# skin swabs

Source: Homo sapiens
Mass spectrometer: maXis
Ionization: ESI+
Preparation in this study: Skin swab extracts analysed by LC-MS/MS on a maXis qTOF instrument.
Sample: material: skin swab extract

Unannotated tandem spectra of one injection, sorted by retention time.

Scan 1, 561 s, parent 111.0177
[88.0044, 100]
[97.0101, 95]
[98.9566, 67]
[111.0200, 67]

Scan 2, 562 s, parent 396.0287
[212.0153, 14]
[225.0062, 12]
[228.1215, 100]
[229.1287, 11]
[294.2269, 13]
[316.2191, 10]
[349.1774, 11]
[349.2448, 10]
[360.0703, 11]
[367.9616, 8]
[394.2126, 10]
[394.3054, 9]

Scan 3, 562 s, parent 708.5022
[327.0936, 17]
[439.1995, 100]
[495.2587, 63]
[496.2805, 14]
[551.2951, 15]
[552.3508, 17]
[607.3943, 27]
[608.4051, 21]
[663.4475, 44]
[664.4492, 35]
[704.6723, 14]
[705.4861, 29]
[705.6883, 14]
[708.5103, 67]

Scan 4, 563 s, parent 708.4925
[282.1816, 29]
[328.0837, 31]
[383.1448, 45]
[439.1998, 29]
[495.2677, 80]
[496.2644, 28]
[551.3239, 82]
[607.3935, 79]
[608.3889, 25]
[663.4537, 100]
[664.4523, 50]
[687.4601, 27]
[699.5292, 24]
[705.7917, 28]

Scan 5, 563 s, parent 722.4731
[228.1175, 26]
[303.1999, 14]
[439.1997, 42]
[440.2027, 26]
[495.2694, 77]
[496.2672, 31]
[551.3253, 35]
[551.3738, 16]
[607.3954, 77]
[608.3879, 25]
[663.4530, 100]
[664.4510, 50]
[665.4604, 48]
[685.4279, 75]

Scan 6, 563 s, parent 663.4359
[326.1164, 15]
[327.0751, 62]
[383.1407, 58]
[412.4215, 18]
[439.1947, 66]
[440.2079, 19]
[495.2614, 85]
[496.2726, 34]
[518.3409, 18]
[551.3221, 48]
[552.3397, 20]
[553.3350, 23]
[607.3903, 100]
[608.3848, 60]

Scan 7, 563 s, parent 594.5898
[221.0961, 8]
[228.1214, 11]
[251.0038, 9]
[282.0481, 8]
[282.2839, 11]
[298.0381, 9]
[309.3274, 14]
[310.3082, 100]
[311.3119, 25]
[328.3454, 8]
[372.1031, 9]
[433.2905, 8]
[481.9783, 8]
[594.5959, 23]

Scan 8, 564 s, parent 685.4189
[101.0952, 51]
[117.0907, 44]
[125.0841, 100]
[173.1516, 53]
[231.1940, 54]
[282.2659, 38]
[313.2057, 41]
[429.2726, 44]
[479.0670, 60]
[489.3273, 38]
[502.9035, 40]
[543.3881, 41]
[553.3636, 38]
[638.5174, 40]

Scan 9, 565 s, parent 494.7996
[222.9810, 40]
[228.1218, 100]
[231.0223, 32]
[262.8654, 42]
[294.7898, 36]
[320.8108, 33]
[336.2127, 37]
[357.8268, 37]
[396.7990, 34]
[408.7865, 40]
[453.7830, 86]
[471.8050, 49]
[487.8190, 53]
[489.7999, 57]

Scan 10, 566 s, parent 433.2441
[150.1334, 18]
[162.9027, 4]
[173.9705, 12]
[179.9833, 18]
[185.2239, 19]
[190.8787, 17]
[228.1245, 100]
[263.8968, 11]
[288.7775, 9]
[349.0971, 13]
[393.9569, 6]
[417.3335, 7]
[431.2352, 11]
[431.2988, 13]

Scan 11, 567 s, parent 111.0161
[90.8857, 10]
[91.0062, 44]
[98.9607, 88]
[100.0123, 64]
[109.0195, 56]
[111.0199, 100]

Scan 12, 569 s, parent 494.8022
[174.8791, 23]
[228.1187, 45]
[288.7979, 33]
[318.7962, 62]
[322.1520, 26]
[363.7934, 23]
[379.7890, 24]
[408.7954, 22]
[415.8091, 22]
[426.8029, 32]
[453.8186, 24]
[489.7532, 25]
[489.8071, 100]
[492.4610, 27]

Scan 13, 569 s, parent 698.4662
[117.0890, 54]
[173.1551, 64]
[243.1792, 62]
[311.2943, 64]
[312.2941, 60]
[314.0637, 71]
[347.2889, 52]
[355.0961, 51]
[355.1460, 64]
[437.9296, 56]
[448.2805, 57]
[504.9339, 51]
[696.0056, 100]
[696.4990, 60]

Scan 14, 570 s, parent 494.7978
[172.8595, 30]
[228.1267, 49]
[273.8044, 50]
[299.0568, 29]
[310.0256, 32]
[316.7884, 35]
[318.7942, 79]
[326.7823, 24]
[381.8108, 36]
[408.7893, 28]
[450.8050, 29]
[471.8054, 87]
[471.9276, 34]
[489.7990, 100]

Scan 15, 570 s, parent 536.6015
[228.1270, 24]
[282.2794, 94]
[298.3512, 34]
[299.3060, 51]
[318.7885, 36]
[363.7939, 25]
[379.7915, 33]
[426.7906, 24]
[453.7447, 24]
[471.8000, 44]
[489.8133, 100]
[489.8846, 27]
[490.8094, 25]
[512.8180, 41]

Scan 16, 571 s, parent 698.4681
[215.0392, 69]
[228.1281, 77]
[229.1367, 69]
[243.1778, 74]
[301.2974, 70]
[301.7188, 93]
[372.2387, 71]
[445.2965, 66]
[475.3551, 100]
[676.9954, 67]
[695.8217, 71]
[696.5145, 74]
[696.5594, 94]
[696.6571, 83]

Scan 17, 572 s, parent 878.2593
[224.0651, 70]
[296.1039, 69]
[300.0300, 78]
[341.0041, 73]
[356.0804, 86]
[463.1335, 74]
[541.1229, 81]
[616.5714, 69]
[698.4891, 83]
[752.0799, 100]
[761.6897, 90]
[805.5517, 83]
[813.9471, 72]
[834.7066, 75]

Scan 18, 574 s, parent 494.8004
[82.9887, 29]
[109.1022, 29]
[111.1260, 32]
[121.0089, 32]
[215.7942, 40]
[274.7991, 29]
[318.7918, 42]
[336.7982, 27]
[402.1739, 32]
[471.8058, 45]
[472.7901, 33]
[475.3905, 33]
[478.3779, 36]
[489.8144, 100]

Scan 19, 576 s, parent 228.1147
[101.9619, 11]
[102.9685, 14]
[140.0568, 5]
[145.9496, 10]
[163.9643, 12]
[167.0557, 9]
[175.1482, 6]
[186.9805, 10]
[188.1143, 9]
[228.1184, 100]

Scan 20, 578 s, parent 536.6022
[274.8034, 13]
[282.2729, 17]
[284.3238, 8]
[299.3039, 9]
[318.7896, 26]
[319.8030, 11]
[381.7926, 7]
[408.7872, 25]
[453.7908, 10]
[471.7913, 24]
[489.8037, 37]
[490.8105, 10]
[512.8134, 11]
[536.6100, 100]

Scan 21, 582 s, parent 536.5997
[274.8025, 35]
[282.2824, 28]
[283.2813, 24]
[298.3469, 34]
[299.2997, 30]
[318.7916, 61]
[319.7931, 26]
[363.7875, 24]
[408.7862, 58]
[453.7824, 31]
[471.7998, 64]
[488.8081, 23]
[489.8052, 100]
[495.8204, 26]

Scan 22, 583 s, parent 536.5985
[274.8011, 31]
[282.2856, 31]
[284.3300, 26]
[289.7912, 30]
[318.7921, 74]
[363.7835, 78]
[381.8017, 64]
[408.7932, 29]
[426.8160, 38]
[453.7919, 52]
[471.8014, 80]
[489.8119, 100]
[490.8068, 38]
[513.8292, 28]

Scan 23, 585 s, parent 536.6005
[190.8703, 14]
[228.1213, 23]
[229.8069, 13]
[282.2774, 34]
[290.8085, 14]
[318.7974, 44]
[320.7979, 18]
[363.8015, 30]
[399.8128, 16]
[410.7852, 15]
[453.7862, 31]
[471.8005, 62]
[489.8091, 100]
[490.8131, 18]

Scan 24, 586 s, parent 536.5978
[229.8028, 37]
[274.7977, 74]
[282.2785, 100]
[284.3291, 28]
[318.7938, 53]
[336.8096, 24]
[363.7766, 24]
[371.1343, 23]
[379.7795, 44]
[409.7936, 25]
[453.7847, 52]
[471.7924, 44]
[489.7971, 81]
[490.8063, 26]

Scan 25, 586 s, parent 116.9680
[116.9809, 100]

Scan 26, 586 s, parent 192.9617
[109.9291, 55]
[133.0716, 50]
[133.9263, 19]
[150.1122, 100]
[151.9370, 79]
[153.9364, 44]
[166.0965, 64]
[170.9473, 85]
[176.0992, 14]
[187.9873, 71]

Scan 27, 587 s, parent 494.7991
[172.8635, 23]
[243.0028, 25]
[260.8656, 25]
[267.2651, 24]
[307.8000, 25]
[318.7901, 75]
[336.8059, 26]
[382.2037, 25]
[453.7938, 38]
[471.7863, 25]
[487.8127, 31]
[489.8056, 100]
[490.7941, 29]
[491.8142, 34]

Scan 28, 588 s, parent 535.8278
[200.8683, 27]
[229.8011, 24]
[274.8087, 43]
[274.9831, 28]
[282.2757, 49]
[318.7929, 32]
[363.7870, 44]
[408.7904, 34]
[426.8001, 43]
[453.7761, 42]
[471.7980, 100]
[472.8073, 30]
[487.8179, 28]
[489.8106, 94]

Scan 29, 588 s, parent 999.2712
[207.0295, 27]
[266.9977, 20]
[297.0847, 20]
[299.0668, 28]
[341.0205, 19]
[355.0686, 100]
[356.0696, 35]
[359.0255, 19]
[361.0386, 15]
[371.1020, 62]
[372.1045, 19]
[429.0848, 15]
[445.1137, 54]
[447.1034, 15]

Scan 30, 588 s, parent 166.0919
[124.0878, 100]
[125.1051, 13]
[138.0922, 35]
[148.0918, 58]

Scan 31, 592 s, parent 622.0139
[117.9577, 39]
[228.1192, 100]
[271.2189, 40]
[273.1798, 48]
[284.2926, 39]
[383.0895, 40]
[390.2480, 65]
[406.9767, 52]
[421.4295, 42]
[425.2233, 45]
[573.8582, 38]
[582.0146, 48]
[582.9481, 39]
[619.5491, 41]

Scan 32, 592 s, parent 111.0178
[83.0553, 25]
[87.0040, 36]
[97.0077, 36]
[98.9606, 20]
[105.8890, 12]
[111.0196, 100]

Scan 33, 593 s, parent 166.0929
[80.9456, 10]
[124.0567, 9]
[124.0871, 18]
[150.0997, 15]
[166.0965, 100]

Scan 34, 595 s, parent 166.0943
[80.9435, 31]
[124.0873, 100]
[125.0699, 34]
[126.0865, 11]
[138.1022, 47]
[148.0885, 41]

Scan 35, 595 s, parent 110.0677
[100.9467, 57]
[110.0711, 100]

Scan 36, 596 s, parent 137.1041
[95.0637, 24]
[96.0541, 14]
[109.0752, 13]
[117.9581, 8]
[119.0544, 16]
[120.0915, 7]
[137.1067, 100]

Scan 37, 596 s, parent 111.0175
[99.9268, 16]
[102.9438, 100]

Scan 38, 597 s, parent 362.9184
[90.9733, 10]
[152.0850, 7]
[158.9637, 34]
[164.0784, 13]
[167.0058, 16]
[223.1283, 9]
[226.9500, 100]
[228.1811, 7]
[255.1731, 8]
[292.1823, 17]
[323.2899, 10]
[324.9788, 5]
[336.8931, 19]
[338.8652, 9]

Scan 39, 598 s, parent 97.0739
[90.5042, 13]
[97.0763, 100]

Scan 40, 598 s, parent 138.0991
[81.9352, 100]
[98.0695, 85]
[98.9605, 99]
[109.9440, 100]
[117.0884, 28]
[122.0675, 79]
[126.9638, 83]

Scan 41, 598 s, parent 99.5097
[77.9980, 7]
[78.9990, 19]
[82.9951, 7]
[86.9988, 12]
[88.0036, 100]
[89.0025, 16]
[91.0072, 18]
[91.9881, 8]
[96.9510, 8]
[97.0089, 69]
[97.9510, 6]
[98.0042, 46]

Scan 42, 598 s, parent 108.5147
[87.0044, 100]
[89.0091, 57]
[90.9493, 38]
[92.8946, 32]
[96.0082, 45]
[98.0020, 48]
[99.0111, 42]
[99.9467, 44]

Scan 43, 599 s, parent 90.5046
[79.0005, 54]
[79.9938, 32]
[82.9973, 20]
[83.9960, 11]
[84.9954, 16]
[87.0036, 98]
[88.0040, 100]
[88.0243, 18]
[89.0009, 51]

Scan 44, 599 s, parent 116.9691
[74.9388, 20]
[99.9751, 15]
[107.0191, 24]
[107.9463, 21]
[109.9567, 16]
[114.9543, 12]
[116.9711, 100]

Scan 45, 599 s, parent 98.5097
[77.9992, 40]
[82.9949, 8]
[83.9953, 22]
[87.0061, 100]
[88.0027, 35]
[90.0068, 6]
[93.9566, 6]
[96.0101, 54]
[97.0083, 45]

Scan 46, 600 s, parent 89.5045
[77.0193, 4]
[77.9997, 29]
[82.9978, 6]
[87.0032, 100]

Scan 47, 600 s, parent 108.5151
[77.9965, 17]
[86.0070, 36]
[87.0035, 100]
[89.0101, 12]
[90.9515, 15]
[91.0697, 6]
[96.0107, 18]
[98.0152, 53]
[99.0855, 5]
[99.9475, 44]
[99.9703, 8]
[103.1125, 11]

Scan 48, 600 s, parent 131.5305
[88.0143, 28]
[88.0311, 13]
[90.9023, 65]
[91.0104, 16]
[108.9628, 14]
[111.0193, 30]
[112.0142, 21]
[113.0650, 14]
[113.9627, 100]
[118.9403, 15]
[120.0266, 15]
[121.9636, 17]
[124.9691, 13]
[126.9669, 21]
